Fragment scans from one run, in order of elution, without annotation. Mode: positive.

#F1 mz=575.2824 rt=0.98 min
strong (over 50%) | 133.0859 / 575.2786
medium (15 to 50%) | 71.0489 / 89.0596 / 175.0953
weak (up to 15%) | 419.1165 / 494.2646 / 508.2706

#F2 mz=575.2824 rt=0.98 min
strong (over 50%) | 80.0550 / 464.7507
medium (15 to 50%) | 142.9370 / 334.0048 / 441.0720 / 455.3295 / 558.3654 / 575.2853
weak (up to 15%) | 288.1960 / 496.3361

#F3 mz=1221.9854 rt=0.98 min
strong (over 50%) | 1221.9745
medium (15 to 50%) | 1220.1093
weak (up to 15%) | 468.2982 / 468.3229 / 579.2625 / 1121.1486

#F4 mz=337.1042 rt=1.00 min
strong (over 50%) | 107.0475 / 193.8941 / 297.8426 / 306.1969
medium (15 to 50%) | 156.9758 / 284.9351 / 291.8687 / 334.9060 / 337.1039
weak (up to 15%) | 160.9022

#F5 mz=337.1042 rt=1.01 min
strong (over 50%) | 77.0380 / 162.0063
medium (15 to 50%) | 160.8882 / 198.8340
weak (up to 15%) | 62.9294 / 148.8957 / 191.0829

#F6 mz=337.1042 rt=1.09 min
strong (over 50%) | 84.9600 / 204.8889 / 224.8199 / 252.0936 / 304.8471 / 337.1030
medium (15 to 50%) | 69.0701 / 170.9581 / 266.1420 / 300.8896
weak (up to 15%) | 219.8711 / 237.8844 / 246.9314

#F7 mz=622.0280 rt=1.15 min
strong (over 50%) | 58.0736 / 103.9898 / 180.9057 / 249.9337
medium (15 to 50%) | 70.0625 / 77.9902 / 89.0593 / 149.9465 / 185.9448 / 200.9796 / 212.9179 / 227.9247 / 248.9133 / 269.9345 / 289.9382 / 391.2397 / 475.9845
weak (up to 15%) | 254.9237

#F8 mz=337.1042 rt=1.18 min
strong (over 50%) | 60.0442 / 73.0636 / 107.0832 / 209.0003 / 249.8987 / 269.1838
medium (15 to 50%) | 235.8398 / 237.8802 / 258.2177 / 269.8872 / 291.8667 / 297.8496 / 300.8431 / 320.8686 / 337.1036
weak (up to 15%) | 263.2619

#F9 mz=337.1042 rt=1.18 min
strong (over 50%) | 84.9594 / 135.0800 / 190.9598 / 224.8773
medium (15 to 50%) | 85.0636 / 160.9113 / 232.8914
weak (up to 15%) | 246.8792 / 273.0141

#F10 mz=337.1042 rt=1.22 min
strong (over 50%) | 55.9348 / 57.9432 / 126.9265 / 128.9436 / 184.9035 / 202.8808 / 226.8929
medium (15 to 50%) | 84.9574 / 89.0368 / 190.0754 / 216.8502 / 295.2359
weak (up to 15%) | 133.0759 / 295.2633

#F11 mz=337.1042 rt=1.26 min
strong (over 50%) | 337.1042
medium (15 to 50%) | 145.0988 / 161.0200 / 204.8942 / 216.8926 / 250.9808 / 279.1293 / 290.8376 / 321.0570
weak (up to 15%) | 85.0650 / 224.9169 / 294.8933

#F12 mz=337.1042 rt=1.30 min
strong (over 50%) | 70.0641 / 89.0591 / 177.1248 / 248.8728 / 303.8318 / 337.1014
medium (15 to 50%) | 181.0329 / 198.9095 / 321.1426
weak (up to 15%) | 277.7992

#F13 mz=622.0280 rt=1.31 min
strong (over 50%) | 622.0308
medium (15 to 50%) | 87.0427 / 141.0456 / 217.1555 / 414.9567 / 478.8880 / 539.9998
weak (up to 15%) | 147.0500 / 221.1406 / 410.3050 / 515.7538 / 562.1939 / 578.2760 / 588.7097 / 605.3368

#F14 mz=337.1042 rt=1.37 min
strong (over 50%) | 57.0694 / 71.0486 / 142.9579 / 220.8867 / 246.8767
medium (15 to 50%) | 107.0830 / 126.8969 / 146.9704 / 173.9841 / 176.1033 / 179.0112 / 192.9364
weak (up to 15%) | 142.9827 / 220.9284

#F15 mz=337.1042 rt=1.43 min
strong (over 50%) | 266.9266 / 292.8683 / 319.8325 / 337.1057
medium (15 to 50%) | 85.1028 / 87.0442 / 246.8631 / 248.9329 / 279.2448 / 294.2433 / 309.8520
weak (up to 15%) | 203.8963 / 266.9680 / 296.3303 / 297.8546 / 322.8090

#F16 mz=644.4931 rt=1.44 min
strong (over 50%) | 87.0444 / 89.0578 / 133.0842 / 134.0874 / 177.1128 / 184.0693
medium (15 to 50%) | 91.0649 / 117.0923 / 133.0645 / 176.0980 / 221.1407 / 353.2085 / 397.2198 / 479.2457 / 547.3354 / 598.7697 / 627.4810 / 644.5010

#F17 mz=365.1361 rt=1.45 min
strong (over 50%) | 57.0280 / 365.1349
medium (15 to 50%) | 319.9277 / 329.8442 / 350.8582
weak (up to 15%) | 85.0622 / 271.1785 / 321.1674 / 348.0178

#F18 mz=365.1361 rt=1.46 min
strong (over 50%) | 79.0546 / 105.0684 / 201.8876
medium (15 to 50%) | 107.0841 / 186.8994 / 236.0413 / 263.0881 / 288.8503
weak (up to 15%) | 302.8715

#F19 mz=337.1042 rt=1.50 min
strong (over 50%) | 69.0685 / 89.0585 / 157.0981 / 247.8656 / 337.1081
medium (15 to 50%) | 109.0987 / 117.0792 / 256.2621 / 264.8729 / 296.0807
weak (up to 15%) | 109.1141 / 273.2272 / 281.1141

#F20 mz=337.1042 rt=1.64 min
strong (over 50%) | 163.1125 / 192.9372 / 248.8718 / 337.0995
medium (15 to 50%) | 91.0529 / 95.0841 / 279.7750 / 301.9348
weak (up to 15%) | 143.0867 / 231.1420 / 246.8820 / 292.8846 / 303.0466 / 320.8125 / 322.2072

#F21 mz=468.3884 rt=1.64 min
strong (over 50%) | 57.0695 / 85.1001 / 89.0584
medium (15 to 50%) | 327.1549 / 349.1777 / 357.0729
weak (up to 15%) | 211.0596 / 304.8278 / 315.2729 / 320.9619 / 381.8850 / 386.1671

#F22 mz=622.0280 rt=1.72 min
strong (over 50%) | 622.0281
medium (15 to 50%) | 71.0865 / 133.0841
weak (up to 15%) | 77.0595 / 173.1172 / 298.1853 / 338.2286 / 602.1086

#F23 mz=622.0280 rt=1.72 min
strong (over 50%) | 86.0953 / 105.0684 / 113.9433 / 140.0072 / 371.9634 / 483.7456
medium (15 to 50%) | 83.0833 / 147.9659 / 186.9641 / 207.9843 / 227.9245 / 248.9194 / 267.9347 / 290.9210 / 312.9293 / 333.9467 / 429.7403 / 454.1815

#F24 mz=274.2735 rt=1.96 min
strong (over 50%) | 139.1111 / 147.0792 / 157.9265 / 232.8987 / 258.8892
medium (15 to 50%) | 70.0649 / 88.0778

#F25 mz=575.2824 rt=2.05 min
strong (over 50%) | 89.0606 / 575.2783
medium (15 to 50%) | 71.0854 / 498.8546
weak (up to 15%) | 131.0710 / 161.1170 / 177.1090 / 329.9086 / 363.8831 / 433.3428 / 459.2900 / 462.7596 / 495.3224

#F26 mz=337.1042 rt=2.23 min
strong (over 50%) | 57.0714 / 195.0991 / 296.8846
medium (15 to 50%) | 204.8935 / 226.9091 / 292.8659 / 320.1727 / 320.8000
weak (up to 15%) | 337.1036

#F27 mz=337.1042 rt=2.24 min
strong (over 50%) | 128.9434 / 130.0766 / 131.8714
medium (15 to 50%) | 93.0585
weak (up to 15%) | 295.0962

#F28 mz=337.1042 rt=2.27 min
strong (over 50%) | 72.0792 / 114.9163 / 220.8773
medium (15 to 50%) | 98.0951 / 149.0037 / 260.8544 / 280.8532 / 318.8591
weak (up to 15%) | 264.9138

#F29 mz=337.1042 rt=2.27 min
strong (over 50%) | 113.0963 / 135.0803 / 274.8390 / 279.1180 / 294.8866 / 297.1590 / 301.0442 / 337.1074
medium (15 to 50%) | 111.0789 / 209.9283 / 248.8944 / 251.1758 / 277.1702 / 277.8069 / 293.0701
weak (up to 15%) | 248.8736

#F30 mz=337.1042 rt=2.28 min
strong (over 50%) | 80.0573 / 84.9588 / 135.0523 / 219.8714
medium (15 to 50%) | 91.0549 / 178.8720 / 193.0997 / 195.0921 / 205.8366 / 226.9275 / 254.8503 / 302.8590
weak (up to 15%) | 147.9110 / 226.8932 / 265.1028 / 272.8022 / 282.8532

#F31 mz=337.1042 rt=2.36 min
strong (over 50%) | 321.8791 / 337.1000
medium (15 to 50%) | 72.0423 / 272.8526 / 311.2007 / 320.8716
weak (up to 15%) | 201.1618 / 264.8769 / 265.8733 / 293.0939 / 311.1273 / 319.1563

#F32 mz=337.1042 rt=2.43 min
strong (over 50%) | 69.0705 / 118.9719 / 203.8974 / 268.9366 / 299.1953 / 337.1026
medium (15 to 50%) | 133.0874 / 156.1763 / 160.9886 / 161.1306 / 244.2511 / 292.8628 / 296.3346 / 300.8908 / 301.9640 / 304.8288
weak (up to 15%) | 169.0822 / 278.9839

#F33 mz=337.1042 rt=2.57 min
strong (over 50%) | 234.8365 / 249.8104 / 261.1290 / 296.3277
medium (15 to 50%) | 171.1172 / 254.8918 / 264.9052 / 276.8925 / 292.8684 / 309.1017 / 322.8150
weak (up to 15%) | 217.1897 / 237.1505

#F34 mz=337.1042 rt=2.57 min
strong (over 50%) | 105.0680 / 162.0700 / 164.9330 / 174.8703
medium (15 to 50%) | 55.9324 / 160.9626 / 202.0531
weak (up to 15%) | 130.8869 / 156.8899 / 226.8981

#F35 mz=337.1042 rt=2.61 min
strong (over 50%) | 57.0696 / 297.8402
medium (15 to 50%) | 60.0440 / 166.0596 / 195.1003 / 237.1283 / 237.8843 / 304.8499

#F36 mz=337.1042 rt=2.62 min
strong (over 50%) | 91.0559
medium (15 to 50%) | 57.0700 / 100.9256 / 114.8675 / 174.8734 / 180.9277 / 226.8926 / 246.8131 / 256.8413 / 266.1904 / 280.8372
weak (up to 15%) | 91.1050

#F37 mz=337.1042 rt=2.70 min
strong (over 50%) | 110.9759 / 278.8391 / 319.2654 / 337.1014
medium (15 to 50%) | 127.0726 / 267.8589 / 292.8441 / 305.2097 / 311.1703
weak (up to 15%) | 285.2525 / 320.8960

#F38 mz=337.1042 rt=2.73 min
strong (over 50%) | 72.0449 / 132.9152 / 262.8569 / 300.8482
medium (15 to 50%) | 91.0511 / 95.9635
weak (up to 15%) | 97.1277 / 238.8768 / 292.8907

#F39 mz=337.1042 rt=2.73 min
strong (over 50%) | 55.0530 / 56.9636 / 72.9356 / 125.0896 / 128.9413 / 160.9146 / 181.0631
medium (15 to 50%) | 108.9602 / 174.8829 / 192.8931
weak (up to 15%) | 108.0914

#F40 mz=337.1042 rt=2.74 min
strong (over 50%) | 147.0258 / 216.9254 / 245.2130 / 278.8920 / 292.8788 / 337.1043
medium (15 to 50%) | 89.0614 / 237.8817 / 266.1743 / 292.9038 / 319.2253

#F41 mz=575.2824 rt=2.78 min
strong (over 50%) | 575.2824
medium (15 to 50%) | 134.0917
weak (up to 15%) | 161.0654 / 485.7909 / 561.3050

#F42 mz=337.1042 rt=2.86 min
strong (over 50%) | 69.0687 / 94.0765 / 121.0614 / 202.9437
medium (15 to 50%) | 88.9512 / 159.1017 / 204.9436 / 218.8694 / 228.9118 / 276.1818
weak (up to 15%) | 109.8662

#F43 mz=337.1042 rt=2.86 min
strong (over 50%) | 142.9219 / 275.8165
medium (15 to 50%) | 272.1368
weak (up to 15%) | 142.9454 / 176.9075

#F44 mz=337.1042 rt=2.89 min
strong (over 50%) | 151.0956 / 195.1344 / 249.8931 / 304.8307
medium (15 to 50%) | 101.0608 / 248.8832
weak (up to 15%) | 292.8737 / 304.8824

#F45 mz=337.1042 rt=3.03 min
strong (over 50%) | 337.1040
medium (15 to 50%) | 97.1012 / 125.0940 / 155.1442 / 214.1280 / 222.0361 / 236.8662 / 240.8749 / 320.8741
weak (up to 15%) | 90.0610 / 156.8931 / 244.2172 / 275.8407

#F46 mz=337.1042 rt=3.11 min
strong (over 50%) | 110.0595 / 116.9675 / 167.0825 / 188.9027 / 235.8629
medium (15 to 50%) | 68.9641 / 118.0708 / 190.8867
weak (up to 15%) | 93.0534

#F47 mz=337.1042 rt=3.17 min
strong (over 50%) | 88.0201 / 193.1015 / 279.2113
medium (15 to 50%) | 55.9472 / 67.0546 / 73.0474 / 132.8714 / 149.0586 / 172.0868 / 190.8568
weak (up to 15%) | 132.9246 / 193.1392

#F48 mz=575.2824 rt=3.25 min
strong (over 50%) | 73.0276 / 80.0546 / 86.0939 / 151.0327 / 184.0727 / 374.7388 / 575.2853
medium (15 to 50%) | 169.9618 / 306.1401 / 441.3563 / 455.3259 / 471.3370 / 473.0056 / 480.7263 / 495.3203

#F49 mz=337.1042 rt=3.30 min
strong (over 50%) | 83.0865 / 97.0982 / 195.1254 / 219.8717 / 253.8230 / 265.1887
medium (15 to 50%) | 60.0447 / 73.0300 / 153.1255 / 155.0617 / 201.8877 / 221.8600 / 247.8538 / 248.8941 / 281.0726 / 322.8754

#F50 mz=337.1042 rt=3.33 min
strong (over 50%) | 55.0520 / 56.0574 / 58.9610 / 79.0568
medium (15 to 50%) | 51.9398 / 93.0686 / 157.0935 / 178.8949 / 226.8921 / 282.8524

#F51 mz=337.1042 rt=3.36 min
strong (over 50%) | 337.1050
medium (15 to 50%) | 71.0840 / 107.0458 / 151.0455 / 151.1381 / 156.1359 / 203.1417 / 238.2465 / 264.8667 / 272.8437 / 275.8762
weak (up to 15%) | 84.0899 / 119.0902 / 230.9308 / 245.1184 / 264.8008 / 292.8616 / 320.8000

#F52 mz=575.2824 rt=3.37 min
strong (over 50%) | 575.2825
medium (15 to 50%) | 131.0679 / 177.1102 / 225.0039 / 243.1228 / 401.2477 / 561.3058
weak (up to 15%) | 89.0606 / 199.1213 / 217.1913 / 221.1398 / 237.0501 / 245.1366 / 261.2150 / 321.1805 / 485.2432 / 485.7609 / 557.8124

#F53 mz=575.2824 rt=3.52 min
strong (over 50%) | 575.2823
medium (15 to 50%) | 80.0555
weak (up to 15%) | 81.0705 / 89.0561 / 113.0590 / 184.0677 / 189.1111 / 219.1245 / 406.2258 / 432.6688 / 497.2438 / 535.1407 / 561.3129

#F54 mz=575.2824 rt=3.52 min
strong (over 50%) | 575.2822
medium (15 to 50%) | 57.0688 / 71.0840 / 80.0526 / 143.0333 / 495.3269
weak (up to 15%) | 133.0838 / 170.9631 / 319.2217 / 377.7201 / 431.2243 / 455.3313 / 456.3387 / 472.3322 / 489.1014 / 500.0703 / 511.0185

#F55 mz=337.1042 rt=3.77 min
strong (over 50%) | 189.0183 / 200.8451
medium (15 to 50%) | 80.9505 / 83.0848 / 151.0934 / 246.8917 / 308.1431 / 310.3124 / 314.0713
weak (up to 15%) | 292.8619 / 294.8641

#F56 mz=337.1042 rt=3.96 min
strong (over 50%) | 57.0699 / 67.0552
medium (15 to 50%) | 118.9410 / 174.8723

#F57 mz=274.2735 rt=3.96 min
strong (over 50%) | 85.0999 / 124.0221 / 256.2585 / 262.1707 / 274.2719
medium (15 to 50%) | 116.1090 / 141.0931 / 212.2381 / 215.1717 / 232.9040 / 257.9150 / 258.2672
weak (up to 15%) | 161.1350 / 239.9521 / 256.2945

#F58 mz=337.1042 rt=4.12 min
strong (over 50%) | 77.0378 / 95.0777 / 266.0894
medium (15 to 50%) | 55.0165 / 55.0532 / 67.0531 / 88.0195 / 157.1137 / 174.8849 / 184.8986
weak (up to 15%) | 58.9691 / 61.0092

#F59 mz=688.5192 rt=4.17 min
strong (over 50%) | 89.0585 / 90.0621
medium (15 to 50%) | 71.0866 / 132.0732 / 161.1165 / 184.0741 / 268.2076 / 306.1758 / 312.2936 / 365.0647 / 529.2971
weak (up to 15%) | 57.0712 / 655.3134

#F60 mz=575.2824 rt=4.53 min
strong (over 50%) | 89.0592 / 575.2800
medium (15 to 50%) | 104.1060 / 155.1011 / 162.0874 / 393.3311 / 510.3935
weak (up to 15%) | 143.0741 / 216.1396 / 269.1875 / 360.2003 / 383.2796 / 430.3249 / 459.2774 / 545.3666 / 557.4701

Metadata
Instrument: 6545 Q-TOF LC/MS
Sample: method: Agilent 6545 Q-TOF LC/MS; run type: blank
Study: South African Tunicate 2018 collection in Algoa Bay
